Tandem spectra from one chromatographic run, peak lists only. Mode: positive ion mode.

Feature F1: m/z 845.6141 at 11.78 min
158.944 2
217.066 2
224.180 3
226.929 2
233.065 2
234.068 2
251.071 2
252.077 2
261.059 2
279.071 13
280.072 2
297.083 15
298.090 2
491.226 1
565.246 3
621.348 1
643.467 2
650.592 2
673.470 3
733.487 3
785.593 7
786.598 5
787.602 2
842.664 5
842.723 2
843.537 2
843.668 4
845.618 100

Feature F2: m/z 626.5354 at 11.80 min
99.010 30
158.093 5
226.933 4
259.109 4
311.214 5
340.341 4
341.196 5
356.334 4
357.190 6
414.966 4
455.989 4
541.006 3
542.011 5
606.610 4
623.034 38
623.386 4
624.040 12
624.498 6
624.543 6
626.536 100

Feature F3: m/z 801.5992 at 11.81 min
104.074 10
113.104 2
191.045 2
191.982 3
226.931 5
355.176 2
427.202 2
428.374 3
452.362 2
454.359 3
603.449 3
711.493 2
731.557 3
739.517 3
783.610 2
797.554 4
797.635 3
798.545 4
798.603 4
798.647 8
799.581 12
801.601 100

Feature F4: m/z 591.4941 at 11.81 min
310.303 3
335.243 51
336.246 7
455.176 3
588.551 31
589.333 3
589.410 3
589.526 6
591.496 100

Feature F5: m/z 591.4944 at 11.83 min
112.079 3
226.931 2
307.189 2
335.244 55
336.248 14
356.376 3
588.551 21
589.390 3
589.456 2
589.548 4
591.496 100

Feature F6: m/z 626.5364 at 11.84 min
99.011 28
100.015 4
158.093 6
158.938 7
226.929 5
239.222 3
261.095 3
267.992 3
271.251 5
272.254 4
299.052 4
355.061 5
541.023 5
542.021 4
559.128 4
561.120 4
606.620 4
623.030 19
623.357 3
623.553 6
624.036 13
624.532 5
624.609 7
626.537 100

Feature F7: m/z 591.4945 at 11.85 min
158.941 4
307.186 3
309.207 2
311.287 2
327.326 4
335.245 51
336.246 11
573.460 2
588.554 20
589.423 6
589.489 2
589.542 5
591.495 100

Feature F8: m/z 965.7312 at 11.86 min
309.270 2
310.268 2
688.294 1
963.652 1
965.732 100

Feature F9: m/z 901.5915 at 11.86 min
111.088 2
159.087 2
531.237 15
532.246 2
559.232 9
560.240 4
563.259 20
564.269 8
565.259 3
590.249 4
591.260 100
592.262 51
593.262 11
594.268 3
597.451 5
600.473 2
622.275 11
623.284 59
624.295 21
625.292 7
837.662 3
869.566 16
870.567 13
871.566 2
897.698 6
898.642 3
899.692 7
901.588 41

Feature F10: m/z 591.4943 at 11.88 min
158.941 4
262.239 3
311.186 3
335.244 78
336.249 16
356.377 8
521.268 4
588.481 4
588.551 31
589.403 7
589.549 12
591.494 100

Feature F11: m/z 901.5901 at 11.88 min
341.206 2
515.239 2
516.244 2
531.234 10
532.243 5
558.236 3
559.233 9
560.229 3
561.249 2
563.261 16
564.268 8
580.435 3
581.445 2
590.253 6
591.259 100
592.263 34
593.262 12
622.277 13
623.287 46
624.289 17
625.285 4
869.564 13
870.554 9
897.694 6
898.689 5
898.771 2
899.696 6
901.588 34

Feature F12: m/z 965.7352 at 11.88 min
547.212 3
602.239 3
621.241 3
679.449 3
961.716 3
965.731 100

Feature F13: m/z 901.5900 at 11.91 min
485.246 2
515.237 2
531.230 9
532.249 3
559.228 7
561.242 3
563.264 19
564.267 8
590.251 4
591.258 100
592.261 41
593.269 8
594.271 2
607.272 2
622.282 16
623.284 53
624.288 18
625.292 9
869.562 25
870.568 10
871.567 3
897.666 2
897.704 2
898.687 2
899.661 2
899.705 4
899.799 2
901.588 39

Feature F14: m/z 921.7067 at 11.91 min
226.935 2
309.263 3
537.225 4
538.230 3
566.250 2
579.259 4
580.264 2
613.236 5
621.275 5
622.273 5
623.261 1
624.244 1
625.216 4
626.218 2
627.217 4
639.280 9
640.282 8
641.291 1
642.248 1
643.238 2
645.269 14
646.265 5
886.550 2
900.578 2
918.586 14
919.588 4
919.673 2
921.705 100

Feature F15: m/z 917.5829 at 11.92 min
309.266 51
310.270 12
537.221 11
551.259 6
552.272 7
565.238 17
579.257 38
580.262 17
589.252 6
606.253 6
607.258 9
621.269 38
622.270 13
623.282 6
625.224 13
626.230 8
638.269 20
639.280 78
640.286 33
641.281 6
643.233 18
645.268 10
885.546 14
886.562 6
899.573 17
900.569 9
915.732 11
917.582 100

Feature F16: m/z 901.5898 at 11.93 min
226.930 1
513.231 2
515.236 2
531.237 8
532.242 3
559.184 1
559.234 5
560.237 3
563.263 18
564.264 6
575.263 2
590.255 4
591.260 100
592.264 36
593.266 7
607.258 2
622.278 12
623.285 48
624.286 18
625.279 4
869.560 12
870.570 8
871.565 1
897.720 1
898.680 2
899.680 1
899.757 1
901.586 40

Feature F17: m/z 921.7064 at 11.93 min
309.266 3
310.270 3
521.250 2
537.226 8
538.222 2
553.270 1
579.253 1
608.263 1
613.245 4
614.248 2
622.268 2
625.219 4
626.224 3
627.220 3
639.284 5
640.284 4
641.285 1
643.235 2
644.232 2
645.270 9
646.275 6
647.275 3
886.575 2
917.593 2
917.660 1
918.586 10
919.589 3
921.707 100

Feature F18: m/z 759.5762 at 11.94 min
97.067 4
107.055 1
123.090 1
145.067 2
153.143 2
207.077 1
229.177 2
348.212 1
349.189 5
350.190 2
355.181 1
375.197 2
375.239 4
377.221 2
383.357 4
384.353 2
387.244 2
419.287 1
535.315 5
647.451 15
648.455 6
756.599 6
757.583 15
759.576 100

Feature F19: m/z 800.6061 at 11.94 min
104.075 21
132.074 9
184.051 11
185.059 4
191.977 5
226.932 3
371.248 5
427.250 5
472.357 2
519.437 3
605.492 3
699.521 2
729.510 2
731.572 3
737.486 3
738.500 6
796.565 3
797.528 17
797.642 7
798.093 2
798.538 6
798.589 8
798.648 8
800.608 100

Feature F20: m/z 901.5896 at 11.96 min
459.212 1
515.243 2
531.237 9
532.242 4
549.250 1
558.222 1
559.234 8
560.237 4
561.247 2
563.260 14
564.269 7
565.265 1
575.259 2
590.261 4
591.198 1
591.259 100
592.261 39
593.265 8
594.268 1
622.274 16
623.287 40
624.289 19
625.290 5
869.565 13
870.564 8
871.572 3
899.664 1
901.589 44

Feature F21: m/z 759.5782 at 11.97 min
131.058 1
135.091 1
149.110 1
161.108 1
173.110 1
184.052 1
219.074 1
226.932 1
229.174 1
311.263 1
331.182 1
349.191 4
350.189 1
375.244 1
383.362 1
389.248 1
409.374 1
517.310 1
535.318 3
536.324 2
647.449 10
648.456 4
649.460 1
756.596 1
757.434 1
757.579 7
758.018 1
759.578 100

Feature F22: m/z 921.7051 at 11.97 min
309.267 6
521.248 6
537.224 40
538.227 13
566.244 7
579.254 11
580.255 11
608.260 10
613.243 17
614.245 13
615.248 6
625.219 36
626.221 17
627.217 10
628.227 7
639.283 14
640.283 23
641.296 8
643.235 22
644.227 9
645.268 78
646.272 26
886.565 9
917.591 8
918.184 8
918.585 41
919.591 20
921.711 100

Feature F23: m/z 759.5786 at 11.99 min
97.070 1
101.038 1
135.089 1
145.075 1
311.262 1
349.187 4
350.190 1
375.242 1
375.282 1
383.362 1
409.366 1
423.188 1
535.326 3
536.326 1
593.497 1
647.451 10
648.453 4
649.461 1
756.568 1
756.611 2
757.439 1
757.585 5
759.577 100

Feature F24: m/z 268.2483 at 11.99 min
100.078 12
125.133 11
184.186 9
186.199 94
209.172 10
226.234 100
227.237 18

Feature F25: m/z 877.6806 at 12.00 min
78.942 1
309.266 1
310.267 1
311.271 1
563.453 1
593.422 1
594.283 1
811.465 2
812.466 2
873.630 1
874.567 1
874.609 2
875.592 1
875.637 2
875.710 1
877.680 100

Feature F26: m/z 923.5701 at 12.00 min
537.223 40
538.228 18
581.211 4
583.210 8
613.239 29
614.250 17
625.219 50
626.218 30
627.224 27
628.217 9
629.229 5
640.284 8
641.285 5
642.297 5
643.229 19
644.246 13
645.268 100
646.269 37
647.285 12
854.748 5
888.557 4
903.537 9
904.534 6
920.589 5
921.531 11
921.584 6
921.703 32
923.573 83

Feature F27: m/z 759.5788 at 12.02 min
149.107 1
161.108 1
201.140 1
217.177 1
348.257 1
349.188 8
350.193 1
381.347 1
383.357 1
391.280 1
405.176 1
409.370 1
423.197 1
535.319 3
536.318 2
593.492 2
594.484 1
647.450 13
648.455 4
649.456 1
689.560 1
756.600 1
757.574 12
759.577 100

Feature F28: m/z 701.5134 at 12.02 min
149.106 2
226.934 2
293.122 100
294.125 16
295.128 4
317.159 4
319.172 1
321.157 2
383.358 1
644.561 1
699.532 6
701.512 90

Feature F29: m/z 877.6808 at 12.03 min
207.987 1
309.271 1
310.270 1
407.253 1
417.103 1
595.276 1
596.264 1
603.312 1
811.469 2
861.763 1
874.591 1
874.689 1
875.653 1
877.680 100

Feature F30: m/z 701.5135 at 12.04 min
83.049 1
226.933 2
293.123 100
294.126 15
295.128 2
317.159 4
699.531 3
701.514 82

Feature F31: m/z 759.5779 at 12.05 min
135.090 1
159.085 1
173.129 1
183.093 1
217.182 1
257.208 1
331.175 1
347.258 1
349.187 12
349.258 1
350.191 3
381.343 1
383.357 1
405.183 1
423.198 1
517.309 1
535.321 4
593.492 3
594.501 1
595.489 1
647.450 12
648.455 4
649.467 1
756.566 2
756.603 2
757.439 1
757.578 24
759.579 100

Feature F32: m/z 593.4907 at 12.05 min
81.034 1
122.078 1
135.091 1
158.936 1
159.094 2
175.124 1
205.060 1
309.206 3
310.218 1
355.174 1
363.178 1
591.327 1
591.389 2
591.547 1
593.489 100

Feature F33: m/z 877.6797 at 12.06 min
224.179 1
226.929 1
309.266 3
310.273 1
407.199 1
563.436 1
593.482 1
811.462 4
812.466 2
819.550 1
831.545 1
874.654 1
875.111 1
875.603 2
875.696 1
877.678 100

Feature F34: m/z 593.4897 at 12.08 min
82.037 1
91.020 1
107.054 1
121.071 2
135.089 1
147.087 1
149.104 1
159.094 1
161.107 1
163.122 1
173.110 1
226.934 1
245.136 1
309.209 1
310.209 2
310.306 1
590.548 1
591.331 1
591.361 1
593.489 100

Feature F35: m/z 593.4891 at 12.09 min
95.052 1
105.039 1
107.054 1
109.070 1
123.086 1
135.090 1
137.105 1
145.077 1
146.079 1
147.090 1
149.106 2
160.093 1
161.111 1
171.098 1
175.125 1
188.135 1
213.147 1
307.132 1
309.205 2
310.298 1
355.213 1
427.170 1
591.352 1
591.394 1
593.490 100

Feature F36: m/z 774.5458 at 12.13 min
104.076 10
120.935 27
132.072 6
135.088 5
145.972 9
163.983 80
184.052 20
307.288 25
308.290 6
383.358 5
414.267 5
427.254 5
445.263 5
463.221 29
464.222 4
593.491 4
611.543 9
612.541 5
633.523 31
634.523 21
651.532 8
707.601 7
731.501 100
732.508 57
733.508 13
771.610 10
772.574 63
774.547 98

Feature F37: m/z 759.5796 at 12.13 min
97.068 4
129.975 2
147.985 2
163.123 2
184.049 4
203.157 2
226.935 3
340.216 2
349.189 64
350.192 14
375.207 3
375.241 2
377.220 3
409.372 2
456.406 2
535.318 2
593.491 21
594.496 7
647.450 9
648.446 3
649.458 2
689.507 6
690.519 3
739.585 2
756.606 5
757.346 2
757.578 100
759.579 91

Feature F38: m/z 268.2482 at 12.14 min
95.051 9
97.067 17
102.093 9
105.037 12
114.097 10
161.107 8
170.169 8
184.183 7
186.200 57
224.218 14
226.235 100
268.248 33

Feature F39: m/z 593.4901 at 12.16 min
81.036 2
93.036 2
135.050 1
135.085 2
147.090 2
149.103 2
158.941 3
159.088 2
161.107 2
179.045 1
213.148 2
247.189 1
252.859 3
283.249 2
309.202 5
310.214 2
310.302 3
311.290 2
321.160 2
356.379 2
412.748 1
569.880 1
589.560 2
590.559 6
591.383 4
591.498 2
591.557 2
593.488 100

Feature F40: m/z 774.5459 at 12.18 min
95.051 3
104.075 7
120.936 24
121.070 4
145.971 9
163.984 64
184.051 53
185.054 5
226.932 4
307.286 24
308.288 4
414.267 6
427.254 4
445.265 5
463.217 24
464.221 7
611.538 10
612.541 5
633.524 38
634.524 16
635.525 5
651.533 5
731.503 100
732.502 46
733.507 11
771.591 3
772.573 24
774.545 90

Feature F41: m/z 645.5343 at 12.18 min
95.051 4
121.071 3
126.003 5
135.088 3
138.003 2
149.105 2
247.225 2
256.248 5
262.237 21
263.239 5
264.253 78
265.256 18
280.249 39
281.251 6
282.263 3
500.479 30
501.482 14
502.495 99
503.498 39
504.500 7
518.489 33
519.493 10
520.505 100
521.509 45
522.516 8
627.522 7
628.528 2
642.559 4

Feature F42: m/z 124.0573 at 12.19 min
64.888 8
83.025 40
84.013 6
84.029 7
106.035 11
107.029 5
122.062 9
124.057 100

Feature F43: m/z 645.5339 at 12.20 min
83.050 3
95.052 3
97.069 3
107.054 2
109.069 4
121.071 4
126.002 4
135.088 4
247.226 2
256.248 8
262.238 19
263.241 4
264.253 85
265.257 19
280.249 37
281.253 8
282.261 3
500.479 30
501.481 9
502.495 100
503.498 39
504.502 6
518.490 27
519.494 10
520.506 98
521.509 38
522.515 8
627.522 5

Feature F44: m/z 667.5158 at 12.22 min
90.942 3
101.937 2
129.973 17
147.987 100
148.991 1
158.940 5
165.999 2
200.932 1
226.934 15
243.922 1
264.253 1
362.918 2
502.491 2
520.511 2
540.473 25
541.477 9
542.488 62
543.492 26
544.496 3
558.485 25
559.484 6
560.500 79
561.505 28
562.516 5
563.501 1
649.501 1
665.500 25
667.515 92

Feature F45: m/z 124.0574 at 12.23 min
80.017 4
83.025 29
106.034 8
107.028 10
108.027 7
122.064 9
124.057 100

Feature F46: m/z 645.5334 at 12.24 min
83.049 2
97.068 3
109.069 2
111.086 3
121.070 5
126.003 3
135.089 2
247.225 2
256.248 4
262.238 23
263.238 4
264.253 78
265.256 17
280.249 38
281.252 8
282.264 3
500.478 37
501.481 13
502.494 100
503.498 35
504.504 4
518.490 36
519.494 12
520.506 98
521.509 37
522.513 8
627.525 4
628.523 2

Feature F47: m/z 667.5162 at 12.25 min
101.939 3
129.974 20
147.987 100
148.993 2
158.941 2
166.001 3
200.930 3
226.933 2
262.235 3
264.252 2
280.246 2
502.504 2
520.514 2
539.513 2
540.472 30
541.474 7
542.488 66
543.494 23
544.495 4
558.484 28
559.487 12
560.500 74
561.504 25
562.504 7
622.027 7
649.502 2
665.499 30
667.514 97

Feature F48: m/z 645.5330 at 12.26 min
79.017 3
81.033 2
95.051 5
97.069 4
107.053 3
121.072 5
123.086 3
126.003 4
135.088 5
256.247 5
262.237 29
263.241 5
264.253 85
265.256 16
280.249 45
281.253 8
282.263 3
500.479 43
501.482 17
502.494 100
503.497 40
504.503 7
518.490 39
519.491 13
520.505 98
521.508 37
522.514 9
627.521 5

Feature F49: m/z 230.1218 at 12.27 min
65.996 2
82.031 4
100.922 6
104.917 2
107.029 26
116.923 7
116.941 3
117.929 6
118.937 35
119.946 6
120.935 6
124.057 62
125.061 6
128.935 7
129.934 2
129.962 2
130.933 3
132.915 3
133.080 3
134.935 3
145.928 3
148.061 32
149.056 26
150.929 2
152.927 2
172.065 8
189.092 10
230.121 100

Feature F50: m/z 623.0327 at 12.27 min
289.929 6
331.941 8
351.950 6
393.962 15
413.970 9
415.965 9
455.984 16
475.987 14
477.983 27
478.985 4
540.003 86
541.003 8
558.015 28
623.032 100

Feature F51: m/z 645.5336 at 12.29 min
81.033 4
93.036 3
95.052 4
109.069 4
121.071 5
126.003 3
135.088 4
247.226 3
256.246 4
262.237 33
263.240 5
264.253 78
265.256 16
280.249 35
281.251 7
282.264 3
500.478 47
501.484 14
502.494 97
503.498 34
504.499 8
518.490 51
519.495 18
520.504 100
521.508 34
522.513 9
625.512 3
627.523 4

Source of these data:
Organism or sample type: Sarcophyton trocheliophorum
MS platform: maXis
Study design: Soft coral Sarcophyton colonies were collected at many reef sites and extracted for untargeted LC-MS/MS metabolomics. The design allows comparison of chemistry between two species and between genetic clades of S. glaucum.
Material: soft coral tissue, dried
Method: C18 reverse phase, ESI positive, maXis
Extract: dichloromethane-methanol (1:1)
Latitude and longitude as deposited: 7.08 N, 134.26 E
Project: Sarcophyton coral samples from Palau
